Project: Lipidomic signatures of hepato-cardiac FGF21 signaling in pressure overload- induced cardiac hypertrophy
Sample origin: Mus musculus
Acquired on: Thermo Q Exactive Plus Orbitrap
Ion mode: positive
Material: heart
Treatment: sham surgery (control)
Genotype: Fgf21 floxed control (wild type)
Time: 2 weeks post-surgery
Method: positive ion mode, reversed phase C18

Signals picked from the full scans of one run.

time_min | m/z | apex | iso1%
4.72 | 808.488 | 8.1e5 | 48
4.72 | 936.621 | 4.7e5 | 54
4.72 | 916.524 | 1.9e5 | 58
4.72 | 900.529 | 1.5e5 | 62
4.72 | 830.470 | 1.4e5 | 58
4.72 | 776.521 | 1.3e5 | 44
4.72 | 985.528 | 1.0e5 | 70
4.73 | 816.553 | 9.1e5 | 48
4.73 | 894.599 | 6.3e5 | 53
4.73 | 427.378 | 4.5e5 | 25
4.73 | 472.435 | 4.3e5 | 26
4.73 | 486.451 | 2.7e5 | 27
4.73 | 514.482 | 1.6e5 | -
4.73 | 444.404 | 1.4e5 | -
4.73 | 425.491 | 1.0e5 | -
4.73 | 528.498 | 8.6e4 | -
4.73 | 873.612 | 8.1e4 | 52
4.74 | 376.313 | 1.3e6 | 48
4.74 | 429.372 | 7.9e5 | 27
4.74 | 195.122 | 1.5e5 | -
4.74 | 746.513 | 7.7e4 | -
4.77 | 842.510 | 7.5e4 | -
4.79 | 826.535 | 7.1e5 | 49
4.79 | 862.607 | 2.3e5 | 62
4.79 | 876.551 | 1.1e5 | -
4.79 | 808.585 | 8.8e4 | 57
4.80 | 675.544 | 1.4e6 | 43
4.80 | 850.574 | 2.6e5 | 61
4.80 | 697.525 | 1.2e5 | -
4.80 | 332.207 | 1.0e5 | -
4.80 | 432.295 | 1.0e5 | -
4.80 | 772.549 | 1.0e5 | 44
4.80 | 736.491 | 8.2e4 | 50
4.80 | 536.488 | 8.2e4 | -
4.82 | 623.503 | 2.1e6 | 45
4.82 | 900.554 | 1.7e6 | -
4.82 | 623.463 | 1.4e6 | 72
4.82 | 790.538 | 1.1e6 | 47
4.82 | 415.977 | 5.9e5 | 75
4.82 | 883.532 | 5.7e5 | 52
4.82 | 905.514 | 5.0e5 | 46
4.82 | 195.122 | 1.7e5 | -
4.82 | 928.590 | 1.7e5 | 61
4.82 | 927.497 | 1.0e5 | -
4.82 | 942.606 | 1.0e5 | 58
4.84 | 1245.918 | 2.9e5 | 83
4.84 | 707.557 | 1.9e5 | 39
4.84 | 712.527 | 1.0e5 | 51
4.85 | 830.569 | 1.6e6 | 53
4.87 | 800.519 | 1.5e6 | 43
4.87 | 836.591 | 5.9e5 | 46
4.87 | 816.494 | 1.3e5 | 53
4.88 | 762.544 | 2.2e5 | 47
4.88 | 599.503 | 2.0e5 | 45
4.88 | 885.498 | 1.1e5 | 59
4.88 | 390.285 | 7.7e4 | -
4.89 | 788.542 | 1.8e5 | 50
4.89 | 366.248 | 9.4e4 | -
4.92 | 573.900 | 8.2e4 | -
4.95 | 678.507 | 3.3e5 | 37
4.95 | 323.241 | 9.3e4 | -
4.96 | 802.535 | 1.4e6 | 47
4.96 | 430.652 | 1.1e6 | 77
4.96 | 812.558 | 9.5e5 | 49
4.96 | 1289.944 | 6.6e5 | 81
4.96 | 649.519 | 3.7e5 | 55
4.96 | 926.574 | 3.4e5 | 61
4.96 | 818.509 | 1.4e5 | 48
4.96 | 909.548 | 1.2e5 | 50
4.96 | 887.513 | 1.0e5 | -
4.96 | 732.532 | 1.0e5 | -
4.96 | 931.530 | 9.0e4 | -
4.96 | 323.492 | 8.4e4 | -
4.98 | 838.607 | 5.2e5 | 52
4.98 | 468.404 | 4.0e5 | 27
4.98 | 858.503 | 1.9e5 | 68
4.98 | 822.562 | 1.6e5 | 42
4.99 | 723.540 | 5.8e5 | 43
5.01 | 766.538 | 3.2e5 | -
5.01 | 448.435 | 2.9e5 | -
5.01 | 806.512 | 1.3e5 | 54
5.01 | 842.568 | 8.1e4 | 49
5.03 | 912.621 | 4.2e5 | 59
5.03 | 339.288 | 2.6e5 | 20
5.03 | 774.507 | 2.5e5 | 38
5.03 | 337.273 | 2.4e5 | 21
5.03 | 790.560 | 1.3e5 | 50
5.03 | 773.533 | 8.7e4 | -
5.05 | 705.553 | 3.4e5 | 42
5.05 | 892.525 | 1.1e5 | 45
5.05 | 876.530 | 1.0e5 | 47
5.06 | 812.522 | 1.0e6 | 49
5.06 | 870.599 | 2.1e5 | 51
5.07 | 762.507 | 1.5e6 | 46
5.07 | 808.512 | 3.0e5 | 46
5.07 | 784.489 | 1.1e5 | 46
5.08 | 816.552 | 1.4e6 | 52
5.08 | 195.122 | 1.6e5 | -
5.08 | 911.513 | 1.3e5 | 53
5.08 | 894.521 | 7.5e4 | -
5.10 | 842.509 | 2.2e5 | 45
5.11 | 826.535 | 1.9e6 | 49
5.11 | 738.542 | 2.1e5 | 57
5.11 | 848.593 | 1.2e5 | 53
5.11 | 907.476 | 8.6e4 | 40
5.11 | 748.491 | 8.3e4 | -
5.13 | 814.574 | 6.6e5 | 59
5.13 | 788.524 | 3.3e5 | 48
5.13 | 498.415 | 1.9e5 | -
5.13 | 808.564 | 1.9e5 | -
5.14 | 862.606 | 1.1e6 | 51
5.14 | 728.522 | 1.8e5 | 46
5.14 | 440.358 | 1.2e5 | -
5.14 | 859.514 | 9.5e4 | -
5.16 | 876.559 | 1.5e6 | 51
5.16 | 859.533 | 7.2e5 | 56
5.16 | 881.516 | 4.1e5 | 47
5.16 | 938.638 | 2.5e5 | 79
5.16 | 876.540 | 1.9e5 | -
5.16 | 904.591 | 1.8e5 | 59
5.16 | 918.606 | 1.2e5 | 51
5.16 | 886.571 | 8.6e4 | 88
5.18 | 758.473 | 1.3e5 | 45
5.18 | 531.853 | 9.1e4 | -
5.19 | 553.894 | 5.9e5 | -
5.19 | 1106.782 | 1.5e5 | 64
5.19 | 436.793 | 8.8e4 | -
5.19 | 737.579 | 8.1e4 | -
5.21 | 834.527 | 4.8e5 | -
5.21 | 872.578 | 4.1e5 | 53
5.21 | 907.529 | 1.9e5 | -
5.21 | 776.521 | 1.3e5 | -
5.22 | 704.522 | 6.0e5 | 44
5.22 | 1289.943 | 2.2e5 | -
5.22 | 776.559 | 1.4e5 | -
5.22 | 795.517 | 1.2e5 | -
5.22 | 798.565 | 1.0e5 | -
5.22 | 851.598 | 8.3e4 | -
5.24 | 818.571 | 9.4e5 | 55
5.24 | 430.652 | 5.2e5 | 96
5.24 | 623.503 | 3.5e5 | -
5.24 | 890.626 | 3.4e5 | -
5.24 | 852.529 | 2.8e5 | -
5.24 | 874.606 | 2.5e5 | -
5.24 | 889.603 | 1.5e5 | -
5.25 | 645.475 | 1.2e6 | 83
5.25 | 1273.808 | 3.6e5 | -
5.25 | 789.561 | 1.3e5 | -
5.27 | 902.573 | 1.7e6 | 54
5.27 | 738.507 | 1.2e6 | 73
5.27 | 768.552 | 6.9e5 | 36
5.27 | 846.595 | 4.8e5 | -
5.27 | 902.550 | 3.3e5 | -
5.29 | 770.513 | 2.1e6 | 56
5.29 | 495.888 | 8.4e5 | 98
5.29 | 885.545 | 8.3e5 | 66
5.29 | 769.555 | 3.0e5 | -
5.29 | 850.592 | 2.9e5 | -
5.29 | 765.527 | 2.9e5 | -
5.29 | 850.039 | 2.6e5 | -
5.29 | 764.556 | 2.0e5 | -
5.29 | 226.120 | 2.0e5 | -
5.29 | 1264.824 | 1.7e5 | -
5.29 | 542.565 | 1.4e5 | -
5.30 | 207.766 | 1.5e6 | -
5.30 | 207.763 | 6.5e5 | -
5.30 | 829.779 | 4.5e5 | -
5.30 | 829.575 | 4.4e5 | -
5.30 | 788.556 | 4.3e5 | -
5.30 | 830.291 | 4.2e5 | -
5.30 | 330.928 | 3.2e5 | -
5.30 | 208.017 | 2.3e5 | -
5.30 | 207.514 | 2.2e5 | -
5.30 | 1256.837 | 2.0e5 | -
5.33 | 808.585 | 1.2e6 | 47
5.33 | 835.526 | 9.1e5 | 53
5.33 | 554.396 | 6.1e5 | -
5.33 | 554.897 | 1.7e5 | -
5.33 | 208.014 | 1.1e5 | -
5.34 | 1274.311 | 6.0e5 | 60
5.34 | 849.535 | 2.4e5 | 83
5.34 | 434.761 | 1.7e5 | -
5.34 | 170.096 | 1.2e5 | -
5.35 | 837.613 | 7.0e5 | 45
5.35 | 419.312 | 6.4e5 | 69
5.37 | 742.536 | 4.7e5 | -
5.37 | 651.534 | 2.2e5 | -
5.37 | 195.122 | 1.4e5 | -
5.37 | 193.122 | 9.5e4 | -
5.38 | 1274.810 | 3.7e5 | -
5.38 | 1268.336 | 2.2e5 | -
5.38 | 853.046 | 1.6e5 | -
5.38 | 1268.834 | 1.5e5 | -
5.40 | 762.542 | 1.1e6 | 44
5.40 | 859.526 | 3.0e5 | -
5.40 | 933.494 | 2.1e5 | -
5.40 | 989.545 | 1.2e5 | -
5.40 | 180.102 | 9.0e4 | -
5.40 | 358.258 | 8.0e4 | -
5.42 | 167.154 | 1.2e6 | -
5.42 | 868.522 | 5.2e5 | 60
5.42 | 932.495 | 1.4e5 | -
5.42 | 328.196 | 1.0e5 | -
5.42 | 1302.787 | 8.5e4 | 112
5.42 | 914.518 | 7.6e4 | -
5.43 | 224.128 | 1.5e6 | -
5.43 | 852.530 | 3.1e5 | 62
5.43 | 752.518 | 2.6e5 | 47
5.43 | 175.123 | 1.3e5 | -
5.43 | 920.538 | 1.2e5 | -
5.43 | 327.007 | 8.0e4 | -
5.43 | 173.201 | 7.6e4 | -
5.45 | 171.185 | 1.0e6 | -
5.45 | 826.538 | 2.7e5 | 46
5.45 | 195.122 | 1.7e5 | -
5.45 | 963.680 | 1.7e5 | 63
5.46 | 888.621 | 2.0e6 | 52
5.46 | 874.606 | 3.0e5 | 64
5.46 | 888.600 | 2.8e5 | 53
5.46 | 934.496 | 1.2e5 | -
5.46 | 937.527 | 1.1e5 | 49
5.47 | 838.534 | 1.3e6 | 46
5.47 | 169.170 | 8.7e5 | -
5.47 | 345.603 | 3.5e5 | 62
5.47 | 862.604 | 2.0e5 | 44
5.47 | 305.302 | 1.2e5 | -
5.47 | 196.132 | 9.9e4 | -
5.48 | 878.574 | 1.2e6 | 51
5.48 | 1034.797 | 7.4e5 | 63
5.48 | 861.546 | 5.9e5 | 48
5.48 | 711.541 | 2.3e5 | 39
5.48 | 878.553 | 1.6e5 | 57
5.48 | 494.811 | 7.7e4 | -
5.50 | 164.143 | 4.5e5 | -
5.50 | 790.576 | 2.3e5 | -
5.50 | 883.530 | 2.1e5 | 45
5.50 | 637.518 | 1.6e5 | -
5.50 | 362.253 | 7.5e4 | -
5.52 | 840.586 | 2.7e5 | 55
5.52 | 820.529 | 1.1e5 | -
5.52 | 914.574 | 1.0e5 | 67
5.52 | 302.305 | 7.9e4 | -
5.54 | 721.585 | 6.9e5 | 46
5.54 | 820.585 | 4.2e5 | -
5.54 | 881.601 | 3.4e5 | -
5.54 | 895.616 | 9.6e4 | -
5.54 | 712.490 | 9.5e4 | -
5.54 | 677.433 | 9.4e4 | -
5.56 | 814.535 | 1.6e6 | 48
5.56 | 850.605 | 7.7e5 | 45
5.56 | 867.585 | 4.8e5 | 55
5.56 | 923.647 | 4.5e5 | 58
5.56 | 764.540 | 2.3e5 | 39
5.56 | 844.506 | 1.8e5 | 54
5.56 | 240.243 | 1.4e5 | -
5.56 | 778.555 | 1.2e5 | 72
5.56 | 810.527 | 1.0e5 | -
5.56 | 838.593 | 1.0e5 | -
5.56 | 388.268 | 8.8e4 | -
5.56 | 822.593 | 8.6e4 | -
5.57 | 839.553 | 1.3e6 | 48
5.57 | 623.503 | 1.1e6 | 44
5.57 | 184.073 | 8.2e5 | -
5.57 | 816.553 | 8.1e5 | 54
5.57 | 909.631 | 6.3e5 | 61
5.57 | 1249.738 | 1.3e5 | 101
5.57 | 867.565 | 9.4e4 | -
5.57 | 776.522 | 8.2e4 | -
5.57 | 374.253 | 8.2e4 | -
5.59 | 834.599 | 8.5e5 | 56
5.59 | 848.578 | 2.8e5 | 53
5.59 | 599.503 | 2.4e5 | 38
5.59 | 836.541 | 2.2e5 | 50
5.59 | 385.346 | 1.4e5 | -
5.59 | 582.472 | 1.2e5 | -
5.59 | 376.232 | 9.0e4 | -
5.61 | 906.599 | 1.3e6 | 48
5.61 | 906.576 | 1.7e5 | 50
5.61 | 883.581 | 1.6e5 | -
5.61 | 1227.755 | 1.2e5 | 97
5.62 | 882.600 | 1.6e6 | 59
5.62 | 810.502 | 1.5e6 | 51
5.62 | 822.528 | 5.7e5 | 48
5.62 | 776.560 | 3.5e5 | 43
5.62 | 880.563 | 2.9e5 | 66
5.62 | 648.480 | 2.4e5 | -
5.62 | 896.615 | 1.8e5 | 43
5.62 | 502.315 | 1.3e5 | -
5.62 | 846.574 | 1.1e5 | -
5.62 | 738.543 | 8.0e4 | -
5.62 | 334.185 | 7.9e4 | -
5.62 | 445.367 | 7.8e4 | -
5.64 | 692.522 | 6.2e5 | 40
5.64 | 766.538 | 5.2e5 | 40
5.64 | 714.543 | 3.1e5 | 48
5.64 | 647.487 | 2.7e5 | -
5.64 | 814.605 | 2.5e5 | -
5.64 | 826.475 | 1.5e5 | 56
5.64 | 169.086 | 1.3e5 | -
5.64 | 394.352 | 1.0e5 | -
5.64 | 179.106 | 9.6e4 | -
5.64 | 903.657 | 9.4e4 | -
5.67 | 875.626 | 1.2e6 | 51
5.67 | 625.519 | 9.1e5 | 64
5.67 | 889.642 | 7.3e5 | -
5.67 | 902.573 | 5.2e5 | 58
5.67 | 647.458 | 3.1e5 | 44
5.67 | 758.513 | 2.8e5 | 52
5.67 | 239.127 | 1.2e5 | -
5.67 | 197.255 | 1.2e5 | -
5.67 | 341.304 | 1.1e5 | -
5.67 | 846.439 | 1.1e5 | -
5.67 | 866.605 | 1.0e5 | -
5.67 | 197.253 | 8.5e4 | -
5.67 | 770.559 | 8.2e4 | -
5.67 | 797.531 | 8.1e4 | -
5.67 | 584.472 | 7.9e4 | -
5.67 | 261.228 | 7.5e4 | -
5.68 | 184.073 | 2.0e6 | 7
5.68 | 649.519 | 8.5e5 | 56
5.68 | 171.185 | 8.3e5 | -
5.68 | 647.474 | 3.6e5 | -
5.68 | 784.585 | 3.3e5 | 36
5.68 | 885.547 | 2.9e5 | -
5.68 | 163.075 | 2.1e5 | -
5.68 | 199.367 | 2.0e5 | -
5.68 | 798.564 | 1.8e5 | 51
5.68 | 865.547 | 1.4e5 | 44
5.68 | 914.637 | 1.3e5 | 59
5.68 | 486.355 | 1.2e5 | -
5.68 | 814.556 | 1.1e5 | -
5.68 | 199.490 | 1.1e5 | -
5.68 | 796.583 | 1.0e5 | -
5.68 | 844.440 | 9.3e4 | -
5.68 | 734.549 | 8.8e4 | -
5.68 | 211.132 | 8.4e4 | -
5.68 | 208.133 | 8.3e4 | -
5.68 | 789.254 | 7.8e4 | -
5.68 | 196.133 | 7.6e4 | -
5.70 | 865.569 | 9.9e5 | 51
5.70 | 864.621 | 8.4e5 | 61
5.70 | 848.541 | 4.2e5 | 55
5.70 | 784.566 | 2.4e5 | -
5.70 | 649.475 | 1.3e5 | -
5.70 | 893.600 | 1.3e5 | -
5.70 | 404.409 | 1.1e5 | -
5.70 | 389.396 | 1.1e5 | -
5.72 | 746.512 | 5.7e5 | -
5.72 | 242.284 | 1.2e5 | -
5.74 | 828.550 | 1.2e6 | 46
5.74 | 715.574 | 3.3e5 | 49
5.74 | 894.601 | 2.0e5 | 42
5.74 | 766.574 | 1.9e5 | -
5.74 | 682.541 | 8.2e4 | -
5.75 | 802.536 | 5.0e5 | 50
5.75 | 510.370 | 3.4e5 | 109
5.75 | 765.052 | 3.2e5 | 35
5.75 | 844.523 | 1.5e5 | 55
5.75 | 851.250 | 1.4e5 | 69
5.75 | 170.173 | 1.1e5 | -
5.75 | 383.279 | 1.0e5 | -
5.75 | 732.496 | 9.6e4 | -
5.76 | 844.582 | 4.1e5 | 46
5.76 | 838.605 | 3.6e5 | 59
5.76 | 935.646 | 2.0e5 | 77
5.76 | 949.662 | 1.8e5 | 44
5.76 | 864.602 | 8.6e4 | -
5.76 | 348.325 | 7.5e4 | -
5.77 | 167.154 | 1.0e6 | -
5.77 | 440.357 | 1.5e5 | -
5.77 | 815.609 | 1.2e5 | -
5.77 | 772.528 | 1.0e5 | -
5.77 | 526.431 | 1.0e5 | -
5.77 | 210.196 | 1.0e5 | -
5.77 | 907.617 | 8.8e4 | 86
5.79 | 747.517 | 2.1e6 | 41
5.79 | 169.170 | 8.9e5 | -
5.79 | 824.579 | 3.0e5 | -
5.79 | 688.491 | 2.4e5 | 43
5.79 | 828.532 | 1.8e5 | 45
5.79 | 786.527 | 8.9e4 | -
5.81 | 854.565 | 1.0e6 | 46
5.81 | 890.637 | 6.7e5 | 52
5.81 | 769.499 | 5.8e5 | 44
5.81 | 734.578 | 3.2e5 | 45
5.81 | 834.620 | 3.0e5 | 48
5.81 | 817.594 | 2.5e5 | -
5.81 | 810.600 | 2.3e5 | 58
5.81 | 313.273 | 1.3e5 | -
5.81 | 572.524 | 1.3e5 | -
5.81 | 337.273 | 1.3e5 | -
5.81 | 870.542 | 9.3e4 | -
5.81 | 404.263 | 9.2e4 | -
5.81 | 526.292 | 9.0e4 | -
5.81 | 412.793 | 7.9e4 | -
5.81 | 316.211 | 7.4e4 | -
5.82 | 720.496 | 1.9e6 | 41
5.82 | 792.577 | 6.0e5 | 41
5.82 | 848.636 | 2.9e5 | 51
5.82 | 738.542 | 2.6e5 | 45
